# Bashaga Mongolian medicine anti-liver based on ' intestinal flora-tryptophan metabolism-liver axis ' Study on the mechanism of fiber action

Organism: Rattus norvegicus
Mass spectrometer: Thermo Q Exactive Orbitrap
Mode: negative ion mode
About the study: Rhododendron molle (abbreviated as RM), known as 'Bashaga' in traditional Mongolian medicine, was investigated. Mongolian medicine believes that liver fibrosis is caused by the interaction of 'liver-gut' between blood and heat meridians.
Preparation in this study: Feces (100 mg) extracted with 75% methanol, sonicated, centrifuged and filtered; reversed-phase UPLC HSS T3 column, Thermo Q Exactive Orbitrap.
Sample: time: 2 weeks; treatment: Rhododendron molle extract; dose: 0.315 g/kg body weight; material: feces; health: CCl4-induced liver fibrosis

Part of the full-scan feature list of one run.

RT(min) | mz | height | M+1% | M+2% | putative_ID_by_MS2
5.31 | 533.3116 | 9.1e5 | 27 | - |
5.31 | 475.3063 | 7.0e5 | 36 | - |
5.31 | 777.3115 | 6.1e5 | 47 | - |
5.34 | 501.3217 | 1.5e7 | 29 | - |
5.34 | 515.3007 | 5.9e6 | 34 | - |
5.34 | 533.3476 | 7.9e5 | 33 | - |
5.34 | 572.3199 | 7.5e5 | 29 | - |
5.38 | 146.9647 | 2.8e6 | - | - |
5.38 | 329.2330 | 1.6e6 | 17 | - |
5.38 | 879.6341 | 8.2e5 | - | - |
5.42 | 490.3530 | 1.6e6 | 30 | - |
5.45 | 293.1756 | 2.0e6 | 19 | - |
5.45 | 193.0860 | 1.2e6 | - | - |
5.49 | 451.2697 | 1.5e6 | 27 | - |
5.49 | 553.2440 | 1.2e6 | 31 | - |
5.49 | 465.3216 | 9.0e5 | 30 | - |
5.49 | 351.1844 | 6.3e5 | - | - |
5.52 | 498.2817 | 4.9e6 | 29 | - |
5.52 | 596.3223 | 2.2e6 | 39 | 13 |
5.52 | 535.3635 | 9.2e5 | 34 | - |
5.52 | 435.2865 | 7.7e5 | - | - |
5.52 | 391.1548 | 7.4e5 | - | - |
5.59 | 487.3423 | 5.4e7 | 33 | 5 |
5.59 | 555.3298 | 2.0e6 | 44 | - |
5.59 | 565.2833 | 1.6e6 | 30 | - |
5.59 | 377.2001 | 1.6e6 | 18 | - |
5.59 | 447.3113 | 8.3e5 | 25 | - |
5.59 | 485.2904 | 7.4e5 | 29 | - |
5.59 | 553.2832 | 6.6e5 | 26 | - |
5.59 | 545.2783 | 6.6e5 | - | - |
5.63 | 437.2902 | 2.6e8 | 27 | 5 |
5.63 | 391.2849 | 2.0e8 | 27 | 4 |
5.63 | 783.5764 | 1.4e8 | 51 | 14 |
5.63 | 879.6334 | 6.2e6 | 65 | 20 |
5.63 | 539.3041 | 3.9e6 | 29 | - |
5.63 | 567.2986 | 2.9e6 | 35 | - |
5.63 | 409.2957 | 1.7e6 | - | - |
5.63 | 553.3199 | 1.7e6 | 41 | - |
5.63 | 477.3213 | 1.3e6 | 31 | - |
5.63 | 325.1838 | 1.1e6 | 19 | - |
5.63 | 449.3268 | 1.0e6 | 21 | - |
5.63 | 165.0182 | 9.4e5 | - | - |
5.63 | 463.3061 | 9.3e5 | - | - |
5.63 | 126.9037 | 6.9e5 | - | - |
5.63 | 461.2910 | 6.4e5 | - | - |
5.63 | 421.1654 | 6.2e5 | - | - |
5.63 | 521.2425 | 5.9e5 | - | - |
5.66 | 459.2724 | 8.5e6 | 30 | 2 | C25H40NaO6-
5.66 | 315.2538 | 5.7e6 | 19 | - |
5.66 | 537.2150 | 4.8e6 | 30 | 9 |
5.66 | 883.5011 | 4.3e6 | 55 | 25 |
5.66 | 498.3180 | 2.6e6 | 22 | 28 |
5.66 | 805.5583 | 2.3e6 | 48 | 17 |
5.66 | 551.3040 | 1.9e6 | 33 | - |
5.66 | 499.3059 | 1.9e6 | 39 | - |
5.66 | 538.3529 | 1.4e6 | 52 | - |
5.66 | 926.4827 | 1.3e6 | 75 | 22 |
5.66 | 721.4279 | 1.2e6 | 27 | - |
5.66 | 493.3530 | 6.2e5 | 33 | - |
5.70 | 359.1894 | 2.9e7 | 20 | 5 |
5.70 | 407.2797 | 6.0e6 | 27 | - |
5.70 | 257.1754 | 2.3e6 | 13 | - |
5.70 | 497.2935 | 1.9e6 | 26 | - |
5.70 | 799.5711 | 1.1e6 | - | - |
5.70 | 497.3480 | 9.3e5 | 28 | - |
5.70 | 423.1844 | 8.9e5 | - | - |
5.70 | 491.3007 | 8.3e5 | - | - |
5.70 | 593.3341 | 8.2e5 | 35 | - |
5.70 | 393.1946 | 7.1e5 | - | - |
5.73 | 469.3280 | 1.3e6 | 21 | - |
5.73 | 381.1713 | 6.8e5 | - | - |
5.77 | 486.3179 | 4.8e6 | 27 | - |
5.77 | 471.3110 | 2.5e6 | 32 | - |
5.80 | 595.3493 | 2.6e7 | 37 | 7 |
5.80 | 658.3449 | 2.6e6 | 35 | 9 |
5.80 | 617.3311 | 1.3e6 | 45 | 10 |
5.80 | 781.5606 | 6.9e5 | 56 | - |
5.80 | 593.1295 | 5.8e5 | 42 | - |
5.84 | 504.3691 | 4.6e6 | 32 | 7 |
5.84 | 537.2885 | 1.4e6 | 35 | - |
5.84 | 162.8379 | 1.2e6 | - | - |
5.84 | 567.3647 | 6.3e5 | 32 | - |
5.87 | 538.3533 | 4.0e6 | 43 | 7 |
5.91 | 617.3685 | 3.2e6 | 38 | 10 |
5.91 | 408.2832 | 6.5e5 | - | - |
5.94 | 499.3062 | 1.4e7 | 32 | 5 |
5.94 | 309.1703 | 7.1e5 | - | - |
5.94 | 307.1912 | 6.2e5 | - | - |
5.98 | 435.2747 | 3.1e7 | 28 | - |
5.98 | 389.2694 | 1.7e7 | 26 | - |
5.98 | 293.1756 | 4.6e6 | 19 | - |
5.98 | 554.3479 | 3.0e6 | 37 | 9 |
5.98 | 473.3269 | 1.6e6 | - | - |
5.98 | 457.2566 | 1.5e6 | 24 | - |
5.98 | 779.5453 | 1.3e6 | 53 | - |
5.98 | 236.1048 | 1.1e6 | 13 | - |
5.98 | 452.2649 | 7.9e5 | - | - |
5.98 | 535.1995 | 7.3e5 | 35 | - |
5.98 | 489.3585 | 7.1e5 | 35 | - |
6.01 | 311.2225 | 8.2e5 | 20 | - |
6.05 | 465.3215 | 7.4e5 | 26 | - |
6.09 | 485.3267 | 6.0e6 | 30 | - |
6.09 | 313.2381 | 3.5e6 | 20 | 2 |
6.09 | 580.3273 | 9.2e5 | 38 | - |
6.12 | 482.2865 | 6.3e6 | 25 | - |
6.12 | 501.3218 | 1.3e6 | 32 | - |
6.12 | 465.2965 | 1.1e6 | 25 | 9 |
6.12 | 146.9374 | 7.2e5 | - | - |
6.16 | 437.2903 | 7.8e6 | 27 | 4 |
6.16 | 187.8600 | 3.2e6 | 3 | 64 |
6.16 | 459.2725 | 2.7e6 | 23 | 5 |
6.16 | 141.8668 | 2.4e6 | 3 | 65 |
6.16 | 168.8859 | 1.9e6 | 2 | - |
6.16 | 216.8762 | 1.3e6 | - | - |
6.19 | 449.3268 | 1.3e6 | 28 | 9 |
6.23 | 309.1704 | 3.8e6 | 19 | - |
6.23 | 146.9647 | 3.2e6 | - | - |
6.23 | 495.2781 | 1.3e6 | 37 | - |
6.23 | 505.3533 | 9.0e5 | 33 | - |
6.27 | 391.2850 | 1.1e8 | 27 | 4 |
6.27 | 783.5765 | 1.3e7 | 52 | 15 |
6.27 | 473.3266 | 1.2e7 | 30 | 5 |
6.27 | 315.2537 | 2.6e6 | 19 | - |
6.27 | 645.4935 | 2.3e6 | 40 | - |
6.27 | 424.2464 | 2.0e6 | 20 | - |
6.27 | 805.5586 | 1.8e6 | 58 | 11 |
6.27 | 491.2096 | 1.7e6 | 30 | 5 |
6.27 | 427.2613 | 1.4e6 | 25 | 28 |
6.27 | 160.8408 | 1.3e6 | - | - |
6.27 | 536.3219 | 1.0e6 | 35 | - |
6.27 | 534.1916 | 1.0e6 | - | - |
6.30 | 487.3426 | 4.3e6 | 32 | 3 |
6.37 | 377.2694 | 1.1e6 | 22 | - |
6.37 | 488.3332 | 6.5e5 | 22 | - |
6.41 | 420.2501 | 1.3e6 | 23 | - |
6.41 | 374.2445 | 1.3e6 | 21 | - |
6.41 | 580.3274 | 9.2e5 | 38 | - |
6.44 | 214.8792 | 4.2e6 | - | - |
6.44 | 122.8928 | 2.1e6 | 2 | 33 |
6.44 | 471.3112 | 1.6e6 | 32 | - |
6.44 | 146.9374 | 1.2e6 | - | - |
6.44 | 186.8967 | 7.0e5 | - | - |
6.44 | 170.8830 | 6.3e5 | - | - |
6.48 | 321.2068 | 4.7e6 | 20 | - |
6.48 | 596.3222 | 1.6e6 | 34 | 6 |
6.48 | 286.0719 | 7.1e5 | 15 | - |
6.55 | 311.2225 | 7.1e5 | 19 | - |
6.59 | 485.3269 | 4.8e6 | 31 | - |
6.59 | 239.1284 | 2.2e6 | 14 | - |
6.59 | 195.1382 | 1.9e6 | 14 | - |
6.63 | 116.9272 | 1.1e6 | - | - |
6.63 | 445.2956 | 6.1e5 | 33 | - |
6.66 | 293.1757 | 1.3e6 | 16 | - |
6.66 | 447.3115 | 6.0e5 | 33 | - |
6.70 | 313.2382 | 2.8e6 | 20 | 2 |
6.73 | 484.3022 | 1.5e6 | 24 | - |
6.77 | 438.2621 | 5.1e6 | 21 | 3 |
6.77 | 487.3425 | 2.8e6 | 32 | - |
6.77 | 301.2381 | 8.7e5 | 17 | - |
6.81 | 457.3320 | 1.9e7 | 31 | 5 |
6.81 | 389.2694 | 6.3e6 | 26 | 3 |
6.81 | 525.3193 | 1.1e6 | 29 | 5 |
6.84 | 471.3112 | 1.2e6 | 31 | - |
6.88 | 505.3533 | 1.3e6 | 34 | - |
6.91 | 445.2956 | 6.9e5 | 33 | - |
6.99 | 241.8984 | 5.8e6 | 2 | 45 |
6.99 | 195.9051 | 3.1e6 | - | - |
6.99 | 490.3533 | 1.0e6 | 28 | - |
7.02 | 197.8070 | 2.0e6 | - | - |
7.02 | 195.8100 | 1.7e6 | - | - |
7.02 | 199.8041 | 1.0e6 | - | - |
7.02 | 279.2326 | 9.3e5 | 18 | - |
7.06 | 335.2225 | 1.8e6 | 24 | - |
7.06 | 116.9272 | 1.7e6 | - | - |
7.06 | 245.8943 | 1.0e6 | 4 | 14 |
7.06 | 190.9275 | 8.5e5 | - | - |
7.09 | 479.3010 | 3.9e6 | 30 | - |
7.09 | 433.2953 | 2.1e6 | 27 | - |
7.13 | 285.2068 | 1.4e6 | - | - |
7.20 | 849.6230 | 7.0e6 | 56 | - |
7.20 | 580.3272 | 4.3e6 | 37 | - |
7.20 | 537.2884 | 3.5e6 | 44 | - |
7.20 | 116.9271 | 3.1e6 | - | - |
7.20 | 449.3269 | 2.9e6 | 32 | - |
7.20 | 476.2776 | 2.2e6 | 25 | - |
7.20 | 457.3312 | 1.5e6 | 22 | - |
7.20 | 641.4626 | 8.4e5 | - | - |
7.20 | 391.2434 | 7.6e5 | - | - |
7.20 | 841.6166 | 7.5e5 | - | - |
7.23 | 391.2849 | 7.3e8 | 27 | 4 |
7.23 | 783.5764 | 4.3e8 | 53 | 15 |
7.23 | 437.2901 | 5.4e7 | 27 | 5 |
7.23 | 307.1910 | 3.7e7 | 20 | - |
7.23 | 805.5582 | 2.1e7 | 57 | 16 | C48H78NaO8-
7.23 | 837.4932 | 1.1e7 | 41 | 16 |
7.23 | 836.4872 | 1.0e7 | - | - |
7.23 | 491.2098 | 1.0e7 | 27 | 7 |
7.23 | 427.2612 | 9.5e6 | 24 | 34 |
7.23 | 483.2721 | 6.8e6 | 22 | 3 |
7.23 | 485.3266 | 6.8e6 | 39 | - |
7.23 | 459.2723 | 5.7e6 | 26 | 4 |
7.23 | 289.1806 | 4.0e6 | - | - |
7.23 | 877.6184 | 3.0e6 | 54 | 21 |
7.23 | 534.1918 | 2.0e6 | - | - |
7.23 | 339.1995 | 1.5e6 | - | - |
7.23 | 972.6161 | 1.4e6 | - | - |
7.23 | 523.3039 | 1.3e6 | 19 | - |
7.23 | 535.1944 | 1.2e6 | - | - |
7.23 | 532.2126 | 1.2e6 | 31 | - |
7.23 | 391.4898 | 1.1e6 | - | - |
7.23 | 454.2808 | 1.1e6 | - | - |
7.23 | 515.3039 | 1.0e6 | 21 | - |
7.23 | 821.5314 | 9.7e5 | 34 | - |
7.23 | 231.9309 | 9.6e5 | - | - |
7.23 | 195.8957 | 8.1e5 | - | - |
7.23 | 497.2929 | 7.1e5 | - | - |
7.23 | 460.0821 | 7.0e5 | - | - |
7.23 | 392.2669 | 6.7e5 | - | - |
7.23 | 160.0238 | 6.6e5 | - | - |
7.23 | 509.2924 | 6.3e5 | - | - |
7.23 | 187.9407 | 6.3e5 | - | - |
7.23 | 473.3591 | 6.2e5 | - | - |
7.27 | 165.0181 | 8.9e5 | - | - |
7.27 | 391.0837 | 7.2e5 | - | - |
7.27 | 564.3310 | 5.9e5 | 25 | - |
7.30 | 389.2694 | 2.6e7 | 27 | - |
7.30 | 781.5608 | 1.0e7 | - | - |
7.30 | 476.2623 | 3.9e6 | 24 | - |
7.30 | 803.5425 | 1.7e6 | 47 | - |
7.30 | 449.2433 | 9.5e5 | 21 | - |
7.30 | 425.2459 | 8.6e5 | - | - |
7.30 | 134.8933 | 6.3e5 | - | - |
7.30 | 435.2746 | 6.1e5 | - | - |
7.34 | 315.2538 | 4.1e6 | - | - |
7.34 | 160.8407 | 1.0e6 | - | - |
7.34 | 143.8639 | 1.0e6 | - | - |
7.34 | 162.8378 | 9.5e5 | - | - |
7.34 | 516.1494 | 7.3e5 | - | - |
7.34 | 552.1265 | 6.6e5 | - | - |
7.34 | 554.1232 | 6.4e5 | - | - |
7.34 | 483.3112 | 6.1e5 | 41 | - |
7.37 | 461.3269 | 1.1e6 | - | - |
7.37 | 487.3429 | 7.8e5 | 37 | - |
7.37 | 603.3427 | 7.0e5 | - | - |
7.45 | 415.2810 | 1.3e6 | 21 | - |
7.48 | 455.3163 | 4.0e6 | 30 | - |
7.48 | 504.3691 | 2.9e6 | 34 | 5 |
7.48 | 473.3270 | 8.5e5 | 31 | - |
7.52 | 489.3218 | 7.4e5 | 30 | - |
7.56 | 538.3532 | 5.0e6 | 37 | 7 |
7.59 | 241.8984 | 3.9e6 | 2 | - |
7.59 | 195.9051 | 2.2e6 | - | - |
7.63 | 433.3317 | 9.0e5 | 30 | 4 |
7.66 | 349.2379 | 6.2e6 | 22 | - |
7.66 | 461.3269 | 1.2e6 | 29 | - |
7.66 | 347.2223 | 9.1e5 | 23 | - |
7.70 | 452.2778 | 7.2e6 | 21 | 3 |
7.70 | 311.2224 | 5.4e6 | 20 | - |
7.70 | 214.8792 | 2.9e6 | 3 | 28 |
7.70 | 197.8070 | 1.8e6 | 2 | - |
7.70 | 195.8100 | 1.5e6 | - | - |
7.70 | 168.8859 | 1.3e6 | 2 | 33 |
7.70 | 122.8928 | 1.3e6 | 3 | 35 |
7.70 | 634.2041 | 8.4e5 | 32 | 85 |
7.74 | 481.3530 | 6.0e5 | 34 | - |
7.77 | 115.9193 | 8.8e5 | - | - |
7.81 | 271.2276 | 1.4e7 | 18 | 2 |
7.81 | 371.1523 | 1.0e6 | 20 | 11 |
7.81 | 146.9374 | 1.0e6 | 3 | - |
7.81 | 396.0922 | 7.4e5 | 19 | 58 |
7.84 | 540.3302 | 1.6e6 | 29 | - |
7.92 | 309.2069 | 1.6e6 | 20 | - |
7.99 | 449.3268 | 3.0e6 | 30 | 5 |
7.99 | 295.2274 | 1.3e6 | 18 | - |
7.99 | 190.9275 | 9.0e5 | 3 | - |
8.03 | 429.2965 | 1.1e6 | 24 | - |
8.03 | 481.3530 | 9.9e5 | 34 | - |
8.06 | 483.3111 | 8.9e5 | 31 | - |
8.10 | 455.3163 | 3.6e6 | 31 | - |
8.10 | 478.2934 | 1.1e6 | 24 | - |
8.14 | 436.2828 | 7.4e5 | - | - |
8.14 | 405.3006 | 6.5e5 | 26 | - |
8.17 | 245.8943 | 1.7e6 | - | - |
8.17 | 373.2050 | 9.1e5 | 20 | 4 |
8.25 | 363.2538 | 5.2e6 | 25 | - |
8.28 | 566.3456 | 6.0e5 | 28 | - |
8.32 | 233.1541 | 2.2e6 | 14 | - |
8.43 | 115.9193 | 2.1e6 | - | - |
8.43 | 375.2538 | 6.2e5 | 25 | - |
8.46 | 313.2382 | 1.7e6 | 17 | - |
8.50 | 297.2431 | 3.1e7 | 19 | 2 |
8.50 | 509.2878 | 1.1e6 | 28 | 5 |
8.50 | 328.2490 | 1.1e6 | 18 | - |
8.50 | 365.2304 | 9.3e5 | 21 | - |
8.53 | 397.1680 | 1.6e6 | 20 | 12 |
8.53 | 422.1081 | 1.2e6 | 26 | 60 |
8.53 | 458.0847 | 8.0e5 | 20 | 81 |
8.61 | 407.3162 | 4.5e6 | 24 | 3 |
8.68 | 243.8988 | 4.6e6 | - | - |
8.68 | 136.8904 | 1.1e6 | - | - |
8.68 | 604.1941 | 1.1e6 | 32 | 92 |
8.68 | 568.2173 | 9.8e5 | 37 | 60 |
8.79 | 385.2746 | 7.7e5 | 26 | - |
8.86 | 377.2693 | 1.6e7 | 26 | 3 |
8.86 | 407.3162 | 3.5e6 | 28 | 4 |
8.86 | 457.3321 | 2.3e6 | 32 | - |
8.86 | 349.2745 | 1.1e6 | 26 | - |
8.86 | 477.1943 | 6.6e5 | - | - |
8.90 | 375.2538 | 1.3e6 | 23 | - |
8.94 | 467.2774 | 1.5e6 | 28 | 4 |
8.94 | 361.2745 | 1.5e6 | 21 | - |
8.94 | 399.2529 | 1.3e6 | 24 | - |
8.94 | 471.3474 | 1.2e6 | 32 | - |
8.94 | 537.3263 | 1.2e6 | 28 | 13 |
8.94 | 398.3271 | 7.0e5 | - | - |
8.94 | 433.2954 | 6.1e5 | - | - |
8.97 | 432.2783 | 1.3e6 | 20 | - |
8.97 | 279.2326 | 8.0e5 | 19 | - |
9.01 | 257.2118 | 6.2e5 | 14 | - |
9.08 | 342.2645 | 1.4e6 | 21 | - |
9.08 | 477.3581 | 5.9e5 | 36 | - |
9.15 | 475.2152 | 1.8e6 | 34 | - |
9.15 | 421.2955 | 8.6e5 | 29 | - |
9.15 | 560.1922 | 8.4e5 | - | - |
9.15 | 375.2900 | 7.8e5 | 29 | - |
9.15 | 521.2201 | 7.4e5 | 31 | 31 |
9.19 | 441.3005 | 1.4e6 | - | - |
9.22 | 269.2120 | 7.7e6 | 18 | - |
9.22 | 250.1444 | 8.3e5 | - | - |
9.26 | 521.2933 | 7.5e5 | 31 | - |
9.26 | 480.3090 | 6.8e5 | 29 | - |
9.29 | 299.2588 | 1.4e8 | 20 | 2 |
9.29 | 399.1837 | 1.3e7 | 26 | 4 |
9.29 | 367.2460 | 3.9e6 | 20 | - |
9.29 | 446.3268 | 3.0e6 | 25 | - |
9.29 | 418.1579 | 2.1e6 | 22 | 25 |
9.29 | 382.1812 | 2.0e6 | 24 | - |
9.29 | 136.8903 | 1.7e6 | - | - |
9.29 | 424.1235 | 1.5e6 | 24 | 56 |
9.29 | 460.1004 | 1.2e6 | 15 | 91 |
9.29 | 435.2335 | 8.4e5 | 18 | - |
9.29 | 563.3429 | 8.3e5 | 31 | - |
9.29 | 653.4431 | 8.1e5 | 36 | - |
9.29 | 398.1759 | 6.9e5 | - | - |
9.29 | 415.1788 | 6.9e5 | - | - |
9.29 | 397.1890 | 6.6e5 | - | - |
9.29 | 465.3037 | 6.4e5 | 32 | - |
9.29 | 116.9196 | 6.1e5 | - | - |
9.29 | 354.1869 | 6.0e5 | 27 | - |
9.33 | 412.3428 | 2.3e6 | 22 | - |
9.33 | 484.1613 | 1.4e6 | 29 | 9 |
9.33 | 100.9322 | 6.8e5 | - | - |
9.33 | 455.3163 | 6.6e5 | 34 | - |
9.36 | 353.2119 | 3.3e6 | 26 | - |
9.36 | 471.3473 | 2.4e6 | 31 | - |
9.36 | 403.2848 | 1.1e6 | 34 | - |
9.44 | 391.2851 | 7.7e6 | 26 | 3 |
9.44 | 491.2100 | 7.7e5 | - | - |
9.47 | 363.2902 | 5.4e6 | 22 | 3 |
9.47 | 243.8989 | 9.6e5 | - | - |
9.54 | 521.3325 | 1.3e6 | 29 | - |
9.61 | 397.1683 | 2.1e6 | 26 | - |
9.61 | 297.2431 | 1.5e6 | 18 | - |
9.61 | 375.2901 | 1.0e6 | 25 | - |
9.61 | 416.1423 | 5.8e5 | 24 | 34 |
9.65 | 469.3318 | 2.1e6 | 33 | - |
9.65 | 295.2274 | 1.0e6 | 19 | - |
9.65 | 426.1712 | 6.4e5 | 30 | - |
9.69 | 445.3318 | 1.9e6 | 30 | - |
9.69 | 433.3318 | 1.4e6 | 27 | - |
9.72 | 477.3427 | 4.0e6 | 29 | 4 |
9.72 | 116.9197 | 6.6e5 | - | - |
9.76 | 271.2276 | 1.8e7 | 17 | - |
9.76 | 455.3163 | 5.6e6 | 31 | - |
9.76 | 136.8904 | 2.4e6 | - | - |
9.76 | 339.2148 | 1.6e6 | 20 | - |
9.76 | 371.1526 | 1.6e6 | - | - |
9.76 | 523.3037 | 6.0e5 | 37 | - |
9.79 | 116.9271 | 8.8e6 | - | - |
9.79 | 557.2933 | 1.7e6 | 36 | - |
9.79 | 100.9322 | 9.9e5 | - | - |
9.79 | 498.3433 | 7.2e5 | 29 | - |
9.79 | 475.3424 | 7.0e5 | 32 | - |
9.83 | 521.3325 | 3.0e6 | 27 | - |
9.83 | 538.3227 | 1.3e6 | - | - |
9.83 | 418.2958 | 8.6e5 | 31 | - |
9.83 | 595.3845 | 6.8e5 | 35 | - |
9.86 | 413.3057 | 5.8e5 | 29 | - |
9.90 | 435.3475 | 3.1e6 | 30 | 5 |
9.93 | 389.3058 | 2.6e6 | 28 | 4 |
9.97 | 433.3318 | 6.0e5 | 35 | - |
10.01 | 405.3005 | 1.3e7 | 26 | 4 |
10.01 | 265.1476 | 1.4e6 | 12 | 5 |
10.01 | 403.2850 | 1.3e6 | 29 | - |
10.01 | 505.2259 | 8.4e5 | - | - |
10.01 | 427.2824 | 6.2e5 | 31 | - |
10.08 | 377.3056 | 2.4e6 | 26 | - |
10.12 | 547.3482 | 2.0e6 | 29 | 5 |
10.12 | 144.9222 | 1.9e6 | - | - |
10.22 | 545.3914 | 4.8e6 | 29 | 6 |
